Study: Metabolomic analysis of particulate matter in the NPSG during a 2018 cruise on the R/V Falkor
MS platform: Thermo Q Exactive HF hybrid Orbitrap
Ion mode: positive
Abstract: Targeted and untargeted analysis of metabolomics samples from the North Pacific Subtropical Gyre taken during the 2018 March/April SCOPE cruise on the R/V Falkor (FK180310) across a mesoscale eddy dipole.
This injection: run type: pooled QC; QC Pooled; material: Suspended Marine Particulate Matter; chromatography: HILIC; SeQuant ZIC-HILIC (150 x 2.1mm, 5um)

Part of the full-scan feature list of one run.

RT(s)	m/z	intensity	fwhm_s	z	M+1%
125	216.123	6.1e4	36	-	-
125	228.934	6.0e4	35	-	-
125	240.123	5.8e4	22	-	-
127	203.956	6.4e4	30	-	-
127	172.116	5.7e4	34	-	-
127	191.107	5.5e4	13	-	-
127	251.164	4.7e4	6	-	-
127	198.113	4.7e4	7	-	-
128	125.082	1.8e5	434	-	-
128	122.970	1.0e5	144	-	-
128	184.097	6.5e4	18	-	-
128	136.076	5.3e4	50	-	-
128	315.301	4.9e4	16	-	-
129	89.060	7.2e4	27	-	-
130	168.123	1.7e5	22	-	-
130	116.119	9.6e4	74	-	-
130	225.207	9.3e4	155	-	-
130	138.055	6.4e4	39	-	-
130	530.815	5.8e4	25	-	-
130	218.103	5.3e4	7	-	-
130	381.231	5.2e4	6	-	-
130	119.090	4.4e4	5	-	-
132	399.200	4.2e4	7	-	-
133	301.126	7.3e4	4	-	-
133	350.181	6.9e4	49	-	-
133	126.092	5.4e4	5	-	-
133	198.113	4.5e4	8	-	-
133	143.107	4.2e4	5	-	-
134	152.129	5.9e4	6	-	-
134	143.070	4.9e4	8	-	-
135	163.033	1.8e5	34	-	-
135	165.071	7.4e4	125	-	-
135	206.139	7.4e4	22	-	-
135	187.144	6.3e4	12	-	-
135	227.175	5.5e4	5	-	-
135	137.107	5.4e4	15	-	-
135	310.186	4.8e4	5	-	-
136	181.031	2.1e5	4	-	-
136	166.046	2.0e5	28	-	-
136	137.984	1.3e5	33	-	-
136	96.958	1.1e5	30	-	-
136	121.973	9.2e4	61	-	-
136	87.056	7.3e4	35	-	-
136	227.937	5.4e4	7	-	-
136	103.087	5.4e4	12	-	-
136	73.532	5.3e4	21	-	-
136	111.067	5.2e4	9	-	-
137	149.082	5.3e4	8	-	-
137	60.064	4.6e4	13	-	-
137	220.118	4.5e4	4	-	-
138	397.912	1.4e5	17	-	-
138	106.066	5.9e4	56	-	-
138	180.045	5.8e4	26	-	-
138	149.931	5.3e4	11	-	-
138	147.931	4.8e4	10	-	-
139	122.547	6.7e4	22	-	-
139	147.092	5.5e4	12	-	-
139	253.191	5.4e4	14	-	-
140	181.026	5.5e4	5	-	-
140	160.097	4.9e4	10	-	-
140	207.138	4.3e4	6	-	-
140	450.307	4.3e4	9	-	-
141	354.099	6.4e4	38	-	-
141	231.116	5.4e4	28	-	-
141	117.103	4.8e4	23	-	-
141	329.195	4.8e4	7	-	-
142	260.113	1.5e5	25	-	-
142	223.094	1.1e5	34	-	-
142	200.128	1.1e5	49	-	-
142	79.022	5.8e4	18	-	-
142	147.080	5.7e4	26	-	-
142	462.270	5.1e4	8	-	-
142	173.078	4.8e4	18	-	-
145	281.138	4.5e4	15	-	-
146	222.149	5.3e4	9	-	-
148	368.228	4.9e4	27	-	-
148	268.155	4.8e4	12	-	-
148	409.263	4.6e4	20	-	-
149	388.269	6.1e4	58	-	-
150	191.029	4.8e4	7	-	-
151	295.190	5.0e4	8	-	-
151	157.170	4.4e4	6	-	-
151	291.200	4.4e4	10	-	-
151	357.153	4.2e4	11	-	-
152	292.139	4.7e4	15	-	-
153	466.302	5.7e4	39	-	-
153	143.107	5.0e4	15	-	-
153	244.191	4.3e4	18	-	-
153	184.097	4.3e4	5	-	-
154	142.123	7.2e4	77	-	-
154	151.012	4.4e4	17	-	-
155	424.255	5.0e4	21	-	-
155	160.097	4.5e4	15	-	-
156	462.270	5.0e4	22	-	-
156	240.179	4.9e4	11	-	-
158	283.283	5.4e4	17	-	-
158	302.233	4.9e4	7	-	-
158	309.131	4.1e4	11	-	-
159	446.275	4.8e4	26	-	-
159	118.123	4.7e4	55	-	-
160	335.978	5.8e4	13	-	-
160	231.116	5.6e4	12	-	-
160	387.200	5.0e4	24	-	-
160	222.149	4.9e4	6	-	-
160	149.082	4.8e4	10	-	-
160	318.155	4.6e4	7	-	-
160	216.160	4.3e4	7	-	-
161	261.133	5.7e4	32	-	-
161	127.112	5.6e4	10	-	-
161	216.123	5.1e4	16	-	-
161	339.142	4.8e4	27	-	-
161	335.226	4.4e4	10	-	-
162	175.039	1.2e5	20	-	-
162	275.149	5.4e4	8	-	-
162	329.195	5.2e4	16	-	-
162	418.280	4.9e4	24	-	-
162	221.117	4.8e4	8	-	-
162	400.992	4.7e4	4	-	-
163	228.131	4.9e4	13	-	-
163	184.105	4.5e4	5	-	-
163	281.137	4.4e4	15	-	-
164	424.865	4.6e4	12	-	-
165	526.884	5.3e4	47	-	-
165	157.170	5.0e4	7	-	-
166	97.040	7.4e4	29	-	-
166	222.149	5.1e4	15	-	-
166	96.089	4.9e4	11	-	-
166	315.142	4.5e4	9	-	-
166	424.255	4.4e4	6	-	-
166	292.139	4.2e4	4	-	-
167	284.149	5.0e4	7	-	-
169	111.040	4.8e4	6	-	-
169	203.956	4.2e4	6	-	-
169	466.265	4.2e4	7	-	-
169	367.173	4.1e4	5	-	-
175	184.105	5.6e4	19	-	-
175	295.189	5.0e4	5	-	-
175	354.212	4.6e4	9	-	-
176	313.126	6.0e4	23	-	-
176	276.217	5.4e4	17	-	-
176	331.175	4.2e4	5	-	-
176	136.062	5.3e4	5	-	-
176	339.142	4.7e4	5	-	-
177	188.128	2.0e5	377	-	-
177	313.996	1.0e5	281	-	-
177	137.107	6.4e4	57	-	-
177	187.144	6.0e4	31	-	-
177	399.200	5.6e4	34	-	-
177	111.067	5.6e4	6	-	-
177	400.992	5.3e4	17	-	-
177	396.223	4.9e4	6	-	-
177	270.133	4.8e4	8	-	-
177	292.139	4.8e4	9	-	-
177	124.112	4.6e4	14	-	-
177	357.153	4.5e4	7	-	-
177	172.116	4.4e4	16	-	-
178	252.109	1.4e5	19	-	-
180	145.986	1.4e5	89	-	-
180	231.116	6.0e4	40	-	-
180	335.190	5.6e4	54	-	-
180	137.060	4.9e4	36	-	-
181	151.123	1.5e5	462	-	-
181	357.968	8.6e4	136	-	-
181	147.984	6.9e4	74	-	-
181	335.978	4.7e4	6	-	-
182	136.076	6.3e4	27	-	-
183	299.185	4.6e4	6	-	-
184	284.149	6.7e4	8	-	-
184	175.112	6.4e4	184	-	-
184	283.283	5.6e4	24	-	-
184	281.137	4.9e4	25	-	-
184	418.280	4.8e4	11	-	-
185	103.956	9.4e4	306	-	-
185	237.911	8.5e4	33	-	-
185	191.107	6.7e4	71	-	-
185	268.154	6.4e4	50	-	-
185	273.170	6.0e4	26	-	-
185	424.255	5.3e4	5	-	-
185	289.165	4.9e4	9	-	-
185	271.190	4.7e4	8	-	-
186	119.086	1.6e5	266	-	-
186	183.138	7.4e4	377	-	-
186	153.102	5.6e4	106	-	-
186	409.263	5.2e4	11	-	-
186	121.966	5.0e4	8	-	-
186	173.117	4.7e4	10	-	-
186	105.954	4.5e4	6	-	-
186	161.132	4.2e4	9	-	-
187	368.228	7.2e4	50	-	-
187	139.086	6.6e4	87	-	-
187	207.102	6.3e4	52	-	-
187	383.205	5.4e4	45	-	-
187	184.097	4.3e4	5	-	-
187	93.045	6.4e4	12	-	-
189	102.128	6.3e4	105	-	-
190	112.087	1.0e5	28	-	-
190	152.082	7.8e4	364	-	-
190	87.056	7.2e4	49	-	-
190	136.087	6.8e4	9	-	-
190	151.098	6.7e4	8	-	-
190	84.056	6.4e4	11	-	-
190	376.197	6.1e4	53	-	-
190	248.186	5.8e4	16	-	-
190	101.108	5.5e4	8	-	-
190	295.190	5.4e4	16	-	-
190	411.989	5.0e4	27	-	-
191	273.095	7.2e4	47	-	-
191	105.043	6.2e4	31	-	-
192	358.222	6.9e4	179	-	-
193	216.123	6.3e4	39	-	-
193	122.547	4.9e4	9	-	-
193	227.091	4.8e4	10	-	-
194	118.123	5.8e4	9	-	-
194	154.080	5.6e4	5	-	-
195	387.200	5.5e4	39	-	-
195	462.270	5.0e4	8	-	-
198	351.221	5.8e4	40	-	-
198	119.069	5.4e4	6	-	-
199	478.301	6.8e4	107	-	-
199	112.051	6.2e4	26	-	-
199	335.190	5.7e4	9	-	-
200	466.301	6.1e4	9	-	-
200	313.126	6.0e4	34	-	-
200	248.186	4.4e4	6	-	-
201	448.254	6.4e4	66	-	-
201	398.873	5.7e4	23	-	-
201	228.131	5.5e4	24	-	-
201	183.113	5.2e4	45	-	-
201	73.532	4.9e4	9	-	-
201	127.112	4.7e4	10	-	-
201	105.045	4.6e4	19	-	-
202	143.070	6.0e4	95	-	-
202	276.217	5.8e4	31	-	-
202	143.107	5.4e4	11	-	-
202	121.966	5.3e4	8	-	-
202	354.212	4.8e4	7	-	-
202	96.089	4.4e4	15	-	-
203	187.144	6.5e4	31	-	-
203	237.111	5.5e4	65	-	-
203	273.170	4.6e4	10	-	-
203	271.190	4.5e4	6	-	-
204	226.107	6.9e4	175	-	-
204	329.196	5.5e4	57	-	-
205	240.123	4.8e4	7	-	-
208	181.127	1.4e5	23	-	-
209	207.138	6.9e4	152	-	-
209	164.101	4.8e4	14	-	-
209	161.133	4.7e4	8	-	-
210	151.098	4.7e4	6	-	-
210	198.113	4.6e4	6	-	-
210	334.944	4.5e4	9	-	-
213	232.154	1.3e5	437	-	-
213	273.088	1.0e5	13	-	-
213	101.071	8.8e4	97	-	-
213	253.180	7.7e4	273	-	-
213	380.900	5.9e4	20	-	-
213	222.149	4.9e4	15	-	-
214	150.091	1.2e5	480	-	-
214	418.280	5.2e4	10	-	-
214	331.175	5.0e4	16	-	-
215	136.087	5.0e4	10	-	-
215	248.186	4.9e4	7	-	-
216	101.080	6.8e4	347	-	-
216	136.076	5.7e4	52	-	-
216	281.138	4.6e4	11	-	-
216	396.223	4.1e4	5	-	-
217	275.149	5.6e4	36	-	-
217	318.155	5.1e4	17	-	-
218	81.045	1.3e5	522	-	-
218	128.107	5.2e4	21	-	-
219	243.159	4.2e4	5	-	-
219	223.096	4.1e4	7	-	-
220	157.170	5.1e4	6	-	-
220	284.149	4.7e4	14	-	-
220	142.123	4.4e4	6	-	-
223	83.050	5.8e4	205	-	-
223	387.200	5.8e4	16	-	-
223	248.186	5.6e4	14	-	-
223	160.097	4.9e4	6	-	-
226	398.873	5.8e4	33	-	-
226	105.043	5.3e4	11	-	-
226	274.936	4.4e4	9	-	-
227	450.306	4.9e4	10	-	-
227	418.280	4.8e4	7	-	-
227	424.254	4.7e4	20	-	-
227	141.114	4.3e4	6	-	-
228	433.094	8.7e4	15	-	-
228	268.155	6.0e4	39	-	-
228	222.149	5.1e4	11	-	-
229	139.053	1.6e5	17	-	-
229	117.103	4.8e4	18	-	-
229	172.116	4.5e4	6	-	-
229	232.118	4.1e4	7	-	-
230	137.059	2.0e5	17	-	-
230	388.036	1.8e5	16	-	-
230	209.117	1.3e5	425	-	-
230	273.170	6.0e4	28	-	-
230	127.112	5.9e4	36	-	-
230	462.270	5.9e4	49	-	-
230	339.142	5.1e4	15	-	-
230	318.155	4.4e4	8	-	-
230	141.055	4.1e4	6	-	-
231	446.275	6.4e4	10	-	-
231	84.056	5.9e4	37	-	-
231	96.045	5.4e4	6	-	-
231	126.092	4.7e4	17	-	-
232	368.228	6.6e4	49	-	-
232	112.087	5.5e4	8	-	-
232	231.116	5.3e4	49	-	-
232	167.118	5.1e4	11	-	-
232	271.190	4.6e4	16	-	-
232	87.056	5.3e4	32	-	-
232	118.123	4.6e4	6	-	-
233	157.134	5.3e4	27	-	-
233	299.185	5.1e4	57	-	-
233	137.107	5.0e4	23	-	-
233	187.144	5.0e4	11	-	-
235	139.086	6.1e4	81	-	-
235	383.205	5.5e4	28	-	-
235	96.089	5.5e4	19	-	-
235	184.105	5.4e4	57	-	-
235	260.222	4.9e4	26	-	-
235	396.223	4.8e4	11	-	-
236	95.050	1.1e5	446	-	-
236	222.149	5.2e4	5	-	-
236	331.175	5.0e4	5	-	-
236	142.123	4.6e4	14	-	-
237	173.117	5.1e4	30	-	-
237	198.113	4.7e4	13	-	-
238	354.212	4.7e4	15	-	-
239	273.095	5.2e4	27	-	-
239	105.043	4.3e4	7	-	-
240	112.087	5.6e4	4	-	-
240	346.259	5.1e4	6	-	-
241	351.221	5.7e4	84	-	-
241	276.217	5.1e4	35	-	-
242	114.067	1.4e5	17	-	-
242	237.112	6.5e4	105	-	-
242	202.108	6.0e4	51	-	-
242	244.191	5.1e4	15	-	-
242	494.296	4.8e4	10	-	-
242	220.118	4.5e4	19	-	-
244	295.190	5.3e4	22	-	-
245	117.103	6.2e4	17	-	-
245	223.097	5.4e4	32	-	-
245	388.269	5.3e4	23	-	-
245	294.155	5.3e4	25	-	-
245	271.190	5.0e4	8	-	-
245	172.116	4.8e4	9	-	-
246	195.138	2.1e5	443	-	-
246	191.107	6.5e4	113	-	-
246	259.118	6.3e4	23	-	-
246	75.100	4.5e4	9	-	-
247	402.883	5.6e4	14	-	-
250	181.102	1.7e5	19	-	-
250	335.190	6.6e4	47	-	-
250	329.195	5.6e4	15	-	-
250	243.159	5.0e4	18	-	-
250	184.097	4.7e4	12	-	-
250	221.117	4.6e4	17	-	-
251	93.041	7.0e4	169	-	-
251	136.087	5.3e4	17	-	-
253	137.046	7.8e4	17	-	-
253	151.148	7.8e4	177	-	-
253	106.066	5.5e4	26	-	-
253	476.286	5.4e4	11	-	-
253	313.126	5.3e4	30	-	-
253	331.175	4.6e4	14	-	-
253	218.139	1.6e5	54	-	-
253	192.102	7.8e4	377	-	-
253	140.107	6.1e4	126	-	-
253	105.044	5.4e4	18	-	-
253	141.055	5.2e4	19	-	-
254	158.118	7.2e4	36	-	-
254	387.200	6.0e4	21	-	-
254	184.105	5.3e4	19	-	-
254	202.108	5.1e4	33	-	-
254	385.221	5.1e4	12	-	-
254	99.092	5.0e4	19	-	-
254	216.160	4.9e4	17	-	-
255	140.143	5.3e4	22	-	-
255	383.205	4.7e4	16	-	-
255	96.045	4.3e4	7	-	-
256	411.989	5.2e4	20	-	-
256	96.089	5.1e4	23	-	-
257	161.132	4.4e4	5	-	-
258	446.275	5.4e4	10	-	-
258	244.191	5.2e4	17	-	-
259	143.107	4.4e4	8	-	-
260	143.070	6.2e4	71	-	-
260	271.190	5.2e4	14	-	-
260	388.269	5.1e4	16	-	-
260	137.107	4.6e4	28	-	-
261	166.086	2.2e5	29	-	-
261	120.081	1.3e5	23	-	-
261	376.197	6.4e4	90	-	-
261	478.302	5.8e4	21	-	-
261	167.118	5.3e4	17	-	-
261	222.149	5.2e4	31	-	-
261	240.123	4.8e4	20	-	-
